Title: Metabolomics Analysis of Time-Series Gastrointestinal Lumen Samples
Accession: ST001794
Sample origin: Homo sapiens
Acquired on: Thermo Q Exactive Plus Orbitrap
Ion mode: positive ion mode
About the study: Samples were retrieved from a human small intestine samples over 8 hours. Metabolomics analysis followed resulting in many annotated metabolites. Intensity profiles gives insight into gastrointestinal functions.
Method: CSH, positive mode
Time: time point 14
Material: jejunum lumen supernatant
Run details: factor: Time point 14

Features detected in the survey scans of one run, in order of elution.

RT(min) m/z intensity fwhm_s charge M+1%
2.67 369.2416 2.3e5 2 - -
2.67 198.1967 1.4e5 34 - -
2.68 674.4655 8.0e5 3 1 45
2.68 702.4971 7.3e5 3 1 38
2.68 331.2857 4.8e5 4 1 19
2.68 695.3946 2.2e5 3 1 65
2.68 483.2262 2.1e5 3 - -
2.68 348.3122 2.0e5 4 - -
2.68 313.2750 2.0e5 3 1 32
2.68 691.5317 2.0e5 2 - -
2.68 415.2381 1.7e5 3 - -
2.68 714.6082 1.6e5 2 1 47
2.68 551.2137 1.3e5 3 - -
2.69 436.3438 4.4e5 13 - -
2.69 421.2551 2.1e5 3 - -
2.70 717.5486 4.1e5 2 1 42
2.70 716.5536 1.8e5 3 - -
2.70 709.5617 1.7e5 2 - -
2.71 509.2418 5.4e5 6 - -
2.71 768.6462 2.3e5 2 - -
2.71 712.5932 2.0e5 2 1 35
2.71 672.5288 1.5e5 3 - -
2.71 499.2129 1.3e5 2 - -
2.72 236.1685 5.2e5 6 - -
2.72 538.3891 2.0e5 3 - -
2.73 441.2538 8.0e5 5 1 28
2.73 765.5462 6.6e5 3 1 45
2.73 759.5375 5.8e5 3 1 44
2.73 721.5812 5.1e5 3 1 41
2.73 283.2644 4.5e5 3 1 14
2.73 1464.1382 4.1e5 4 1 65
2.73 703.5704 3.3e5 3 - -
2.73 439.3246 2.7e5 3 - -
2.73 628.5022 2.7e5 2 1 21
2.73 764.5498 1.9e5 2 - -
2.73 757.5598 1.6e5 2 - -
2.73 761.5753 1.5e5 3 - -
2.73 1107.8447 1.4e5 4 - -
2.73 1463.1385 1.2e5 2 - -
2.73 185.8877 1.2e5 3 - -
2.74 554.4222 7.0e5 3 2 74
2.74 732.5687 6.7e5 2 2 100
2.74 247.2431 6.7e5 3 1 19
2.74 214.0329 6.2e5 35 - -
2.74 787.5191 2.8e5 3 1 45
2.74 411.2208 2.7e5 4 - -
2.74 496.3421 2.2e5 3 - -
2.74 766.5080 1.5e5 3 1 37
2.74 298.2752 1.4e5 4 - -
2.74 214.9570 1.3e5 4 - -
2.74 363.3092 1.3e5 2 - -
2.74 159.0272 1.2e5 10 - -
2.75 641.4268 2.7e5 2 1 21
2.75 636.4702 1.6e5 3 - -
2.75 142.0043 2.8e5 4 - -
2.75 584.4753 2.3e5 2 1 24
2.75 214.0679 1.3e5 11 - -
2.76 414.3228 4.9e5 4 - -
2.77 765.6446 3.3e5 3 - -
2.77 510.2454 1.5e5 6 - -
2.78 540.4491 2.8e5 3 1 31
2.78 349.2752 2.5e5 4 1 32
2.78 196.1810 1.7e5 5 - -
2.78 577.2296 2.8e5 7 1 30
2.78 808.6878 1.6e5 7 1 54
2.78 214.1131 1.3e5 8 - -
2.78 822.7030 1.2e5 6 - -
2.79 436.3438 6.1e5 4 - -
2.79 442.3544 3.2e5 2 - -
2.79 216.9237 2.0e5 4 - -
2.79 457.3304 2.0e5 2 - -
2.79 343.3333 1.9e5 4 - -
2.79 278.8943 1.7e5 3 - -
2.79 188.0549 1.7e5 5 - -
2.79 460.2712 1.4e5 3 - -
2.79 341.3178 1.3e5 4 - -
2.80 288.9232 5.7e5 4 - -
2.80 226.9522 5.5e5 4 - -
2.80 496.4227 3.3e5 3 1 38
2.80 413.2679 2.3e5 3 - -
2.80 220.9352 2.2e5 3 - -
2.80 418.3122 2.0e5 3 - -
2.80 356.9108 1.6e5 3 - -
2.80 362.9277 1.3e5 2 - -
2.80 158.9647 1.3e5 3 - -
2.80 430.9153 1.2e5 2 - -
2.81 135.1021 6.7e5 10 - -
2.82 452.3963 2.4e5 3 - -
2.82 437.3473 1.7e5 4 - -
2.82 478.3909 1.6e5 3 - -
2.82 214.1499 5.4e5 5 - -
2.83 236.1685 5.9e5 6 - -
2.83 198.1775 2.3e5 2 - -
2.83 408.3700 1.9e5 2 - -
2.84 149.0239 3.7e5 13 - -
2.84 765.6183 2.0e5 2 - -
2.85 737.0637 7.9e5 3 - -
2.85 767.5520 7.5e5 4 1 20
2.85 493.3269 6.3e5 3 1 13
2.85 437.2417 4.6e5 4 - -
2.85 214.0361 4.2e5 5 - -
2.85 1031.7847 4.0e5 2 1 57
2.85 1121.8422 3.6e5 4 1 65
2.85 402.3597 3.5e5 6 - -
2.85 363.3092 3.2e5 3 - -
2.85 1115.8245 3.0e5 2 - -
2.85 675.4897 2.9e5 3 - -
2.85 447.1970 2.6e5 2 - -
2.85 757.5604 2.4e5 2 - -
2.85 721.5806 2.3e5 1 - -
2.85 461.3234 2.1e5 4 - -
2.85 736.0630 1.9e5 2 - -
2.85 185.8877 1.8e5 3 - -
2.85 218.1523 1.6e5 4 - -
2.85 237.0765 1.6e5 2 - -
2.85 184.6490 1.5e5 3 - -
2.85 364.3433 1.3e5 2 - -
2.85 336.2520 1.3e5 11 - -
2.85 759.5368 5.5e5 4 1 44
2.85 471.3447 5.2e5 3 - -
2.85 562.4088 4.2e5 2 - -
2.85 740.5561 3.2e5 2 2 118
2.85 681.5063 2.7e5 2 - -
2.85 411.2210 2.7e5 3 - -
2.85 439.2390 1.7e5 3 - -
2.85 766.5106 1.5e5 3 - -
2.86 298.2751 2.9e5 5 1 23
2.86 703.5727 2.0e5 3 - -
2.87 442.2578 1.9e5 5 - -
2.88 180.1026 1.5e5 3 - -
2.88 135.1173 1.4e5 3 - -
2.88 256.2282 1.3e5 2 - -
2.88 743.4789 2.1e5 1 - -
2.89 509.2421 3.5e5 3 - -
2.89 167.1549 1.6e5 19 - -
2.89 196.1791 1.5e5 14 - -
2.89 294.2441 1.4e5 4 - -
2.90 515.2586 1.5e5 2 - -
2.91 259.1485 6.1e5 19 1 17
2.91 577.2297 1.2e5 2 - -
2.91 459.4175 5.2e5 3 1 28
2.91 244.1918 4.7e5 3 1 24
2.91 209.1547 3.9e5 3 - -
2.91 193.1595 3.5e5 3 - -
2.91 417.3702 3.3e5 2 - -
2.91 173.1332 3.3e5 3 - -
2.91 208.1707 3.1e5 3 - -
2.91 175.1489 2.8e5 2 - -
2.91 227.2125 2.8e5 3 - -
2.91 191.1436 2.5e5 3 - -
2.91 211.1704 2.2e5 3 - -
2.91 266.1735 2.1e5 2 - -
2.91 214.1128 1.5e5 2 - -
2.91 163.1487 1.5e5 3 - -
2.91 144.9827 1.5e5 11 - -
2.91 445.4013 1.3e5 2 - -
2.92 250.1788 6.3e5 3 - -
2.92 444.3813 4.4e5 2 1 20
2.92 424.2841 3.0e5 2 - -
2.93 187.0623 2.4e5 11 - -
2.93 554.1779 1.8e5 3 - -
2.94 284.2959 2.2e5 3 - -
2.95 135.1020 6.7e5 6 - -
2.96 460.2710 1.5e5 11 - -
2.97 345.3012 1.7e5 2 - -
2.98 214.0344 5.6e5 5 1 12
2.98 711.5772 1.8e5 2 - -
2.98 283.2756 1.5e5 18 - -
2.98 420.8864 1.2e5 7 - -
2.98 214.1512 2.6e5 6 - -
2.98 220.9351 2.6e5 8 - -
2.98 356.9106 2.0e5 9 - -
2.98 362.9276 1.9e5 9 - -
2.98 278.8943 1.8e5 9 - -
2.98 456.3491 1.7e5 2 - -
3.00 721.4317 1.2e5 2 - -
3.00 744.5063 1.2e5 2 - -
3.01 216.9235 3.1e5 9 - -
3.01 523.3261 2.8e5 2 - -
3.02 546.4023 7.0e5 2 1 40
3.02 518.3706 5.4e5 2 1 33
3.02 343.3331 2.3e5 18 - -
3.02 218.9206 1.3e5 7 - -
3.02 294.9401 1.2e5 9 - -
3.03 158.9646 1.5e5 9 - -
3.03 430.9152 1.5e5 9 - -
3.04 250.1788 7.2e5 2 1 15
3.04 430.3656 5.8e5 2 - -
3.04 334.3116 3.6e5 3 - -
3.04 444.3814 3.5e5 1 - -
3.04 424.2841 2.3e5 2 - -
3.04 379.3696 1.9e5 2 - -
3.04 196.1807 1.7e5 16 - -
3.04 730.5704 1.4e5 2 - -
3.05 270.2438 7.2e5 2 - -
3.05 459.4174 4.6e5 2 - -
3.05 211.1704 2.9e5 2 - -
3.05 175.1489 2.6e5 2 - -
3.05 209.1547 2.5e5 2 - -
3.05 417.3700 1.9e5 2 - -
3.05 686.5438 1.9e5 2 - -
3.05 163.1487 1.6e5 2 - -
3.05 208.1707 1.5e5 3 - -
3.05 225.1968 1.5e5 10 - -
3.05 227.2125 1.5e5 2 - -
3.05 359.3282 1.3e5 1 - -
3.05 445.4008 1.3e5 2 - -
3.05 193.1596 3.0e5 2 1 12
3.05 266.1736 2.5e5 2 - -
3.05 429.2539 2.4e5 4 - -
3.05 181.1594 1.6e5 2 - -
3.05 173.1332 1.6e5 2 - -
3.05 221.1757 1.5e5 2 - -
3.05 507.3336 1.4e5 2 - -
3.06 455.3359 4.8e5 2 1 29
3.06 497.2416 4.0e5 4 - -
3.06 784.6875 1.9e5 3 - -
3.06 798.7020 1.6e5 3 - -
3.07 713.6124 6.6e5 2 - -
3.07 718.5665 5.8e5 3 - -
3.07 236.1685 5.4e5 3 - -
3.07 383.2571 4.1e5 4 1 24
3.07 140.0687 4.0e5 3 - -
3.07 740.5489 3.8e5 3 - -
3.07 773.5487 3.1e5 2 1 57
3.07 741.6445 2.7e5 3 - -
3.07 642.5175 2.5e5 2 - -
3.07 503.2584 2.1e5 4 - -
3.07 214.1129 1.6e5 10 - -
3.07 1085.8407 1.6e5 2 1 55
3.07 271.2643 1.6e5 2 - -
3.07 415.2619 1.3e5 2 - -
3.08 214.0313 5.8e5 4 - -
3.08 253.2536 4.5e5 2 - -
3.08 552.4046 2.0e5 2 - -
3.08 213.2281 1.5e5 7 - -
3.08 390.3593 1.4e5 2 - -
3.09 598.4908 3.5e5 2 - -
3.09 565.2295 3.0e5 4 - -
3.09 332.2959 2.6e5 2 - -
3.09 336.2521 1.5e5 4 - -
3.09 498.2449 1.2e5 4 - -
3.09 214.1095 2.7e5 24 - -
3.10 554.4645 3.9e5 2 1 33
3.10 341.3177 2.1e5 7 - -
3.10 379.3695 1.3e5 2 - -
3.10 430.3331 1.3e5 2 - -
3.10 371.3169 1.2e5 3 - -
3.12 451.3045 4.1e5 3 1 26
3.12 446.3493 3.9e5 3 - -
3.12 510.4382 3.7e5 3 1 32
3.12 216.9235 3.1e5 6 - -
3.12 474.3808 2.7e5 3 1 25
3.12 196.1619 1.7e5 17 - -
3.12 509.3843 4.0e5 3 1 33
3.12 352.8990 1.7e5 5 - -
3.12 218.9206 1.3e5 5 - -
3.13 466.4122 2.6e5 2 1 27
3.13 395.2783 1.7e5 3 - -
3.14 379.2831 4.3e5 5 1 30
3.15 288.9231 5.0e5 6 - -
3.15 220.9351 2.2e5 5 - -
3.15 422.3857 2.1e5 2 - -
3.15 455.3357 2.3e5 2 1 28
3.15 356.9106 2.3e5 5 - -
3.15 430.9152 2.2e5 5 - -
3.15 429.2415 1.8e5 4 1 17
3.15 158.9646 1.6e5 7 - -
3.15 294.9400 1.3e5 5 - -
3.15 507.3334 1.3e5 2 - -
3.15 424.8981 1.3e5 5 - -
3.16 149.0239 6.6e5 8 - -
3.16 393.3001 5.5e5 2 - -
3.16 362.9275 3.1e5 5 - -
3.16 420.8863 1.8e5 5 - -
3.16 435.3233 1.6e5 4 - -
3.16 385.2362 1.4e5 2 - -
3.16 346.8821 1.2e5 4 - -
3.17 135.1020 6.4e5 14 - -
3.17 214.1508 3.6e5 6 - -
3.17 172.2065 1.2e5 6 - -
3.18 249.1858 8.0e5 2 - -
3.18 500.4326 6.1e5 2 - -
3.18 493.4101 2.9e5 3 - -
3.18 265.1811 2.2e5 2 - -
3.18 554.4449 2.1e5 1 - -
3.18 161.0965 1.9e5 2 - -
3.18 196.1810 1.6e5 2 - -
3.18 363.2544 5.2e5 4 1 30
3.18 519.3727 4.1e5 2 - -
3.18 561.4202 3.3e5 2 - -
3.18 551.2527 2.8e5 4 - -
3.18 350.2554 2.6e5 4 - -
3.18 210.0591 1.2e5 2 - -
3.19 531.3677 5.1e5 4 1 36
3.19 464.3053 1.8e5 2 - -
3.19 430.3536 1.7e5 4 - -
3.20 265.2536 7.3e5 3 - -
3.20 481.2491 7.0e5 4 1 31
3.20 443.3498 6.5e5 3 1 35
3.20 460.3455 4.7e5 2 - -
3.20 405.3198 4.0e5 2 - -
3.20 693.4996 2.2e5 2 - -
3.21 465.3008 7.0e5 3 - -
3.21 840.6408 4.5e5 3 - -
3.21 340.3951 3.3e5 3 - -
3.21 200.0746 3.3e5 15 - -
3.21 396.3483 3.2e5 2 - -
3.21 1225.8902 8.5e5 3 1 90
3.21 214.0319 6.6e5 7 - -
3.21 214.1449 4.8e5 6 - -
3.21 844.5991 3.7e5 2 - -
3.21 1646.1763 3.2e5 2 1 77
3.22 480.2558 6.3e5 4 - -
3.22 214.1061 4.9e5 47 - -
3.22 811.5730 4.6e5 3 1 59
3.22 214.1128 3.0e5 4 - -
3.22 214.0708 2.9e5 17 - -
3.22 506.2722 2.1e5 4 - -
3.23 486.4169 8.1e5 2 - -
3.23 557.2693 3.2e5 2 - -
3.23 472.4014 2.9e5 2 - -
3.24 172.2066 1.3e5 2 - -
3.24 226.9522 8.5e5 3 - -
3.24 288.9233 3.3e5 2 - -
3.24 362.9277 1.9e5 2 - -
3.25 139.1235 6.4e5 72 - -
3.25 216.9235 3.5e5 2 - -
3.25 450.3592 2.2e5 2 - -
3.25 343.3330 2.1e5 2 - -
3.25 151.0970 1.9e5 5 - -
3.25 429.2415 1.8e5 3 - -
3.25 283.2757 1.6e5 3 - -
3.25 214.0667 1.5e5 9 - -
3.25 352.8990 1.4e5 2 - -
3.25 341.3176 1.4e5 3 - -
3.25 220.9353 1.3e5 2 - -
3.25 301.1954 1.3e5 2 - -
3.26 422.3266 2.3e5 4 - -
3.26 158.9647 2.2e5 2 - -
3.26 213.2284 1.8e5 2 - -
3.26 196.1808 1.8e5 5 - -
3.26 214.9578 1.7e5 6 - -
3.27 241.1744 2.1e5 10 - -
3.27 824.5681 2.0e5 1 - -
3.28 453.3201 6.1e5 2 - -
3.28 544.4230 4.3e5 4 1 36
3.28 570.4018 1.7e5 2 - -
3.28 585.3785 5.4e5 2 1 30
3.28 210.1107 3.8e5 5 - -
3.28 367.2831 3.6e5 4 - -
3.28 580.4229 3.1e5 2 - -
3.28 346.3120 2.6e5 2 - -
3.28 265.2536 2.2e5 3 - -
3.28 167.0135 2.1e5 3 - -
3.28 343.2025 1.8e5 3 - -
3.28 380.2485 1.8e5 1 - -
3.28 186.0447 1.6e5 3 - -
3.28 374.3279 1.5e5 6 - -
3.28 598.3971 1.5e5 2 - -
3.28 425.3064 1.5e5 2 - -
3.28 352.2474 1.4e5 4 - -
3.28 625.4507 1.4e5 3 - -
3.28 351.2522 1.4e5 3 - -
3.29 631.4676 8.7e5 3 1 35
3.29 282.2803 8.6e5 5 1 20
3.29 378.2104 8.5e5 3 1 23
3.29 609.4854 7.7e5 3 1 49
3.29 367.2171 6.9e5 3 1 25
3.29 125.9867 3.6e5 4 - -
3.29 447.3463 3.5e5 4 1 48
3.29 218.1523 3.4e5 4 - -
3.29 396.2334 2.6e5 3 - -
3.29 390.2808 2.4e5 3 - -
3.29 582.3788 2.3e5 2 - -
3.29 777.5484 2.0e5 2 - -
3.29 346.2605 2.0e5 2 - -
3.29 357.3012 2.0e5 5 - -
3.29 782.5036 1.9e5 2 - -
3.29 298.2753 1.9e5 7 - -
3.29 220.1679 1.8e5 3 - -
3.29 337.1837 1.6e5 2 - -
3.29 619.5117 1.6e5 2 - -
3.29 687.4209 1.6e5 2 1 30
3.29 408.2437 1.6e5 2 - -
3.29 923.6725 1.5e5 2 - -
3.29 371.1642 1.4e5 2 - -
3.29 760.5203 1.4e5 2 - -
3.29 703.3933 1.3e5 2 - -
3.29 365.2915 1.3e5 2 - -
3.29 141.9591 1.2e5 2 - -
3.29 419.1886 1.2e5 2 - -
3.30 357.3377 5.8e5 2 - -
3.30 279.3056 3.4e5 2 - -
3.30 402.3958 3.1e5 2 - -
3.30 300.2908 2.9e5 3 - -
3.30 353.2676 2.7e5 4 - -
3.30 357.1484 1.8e5 2 - -
3.30 297.2631 1.7e5 8 - -
3.30 164.9211 1.3e5 4 - -
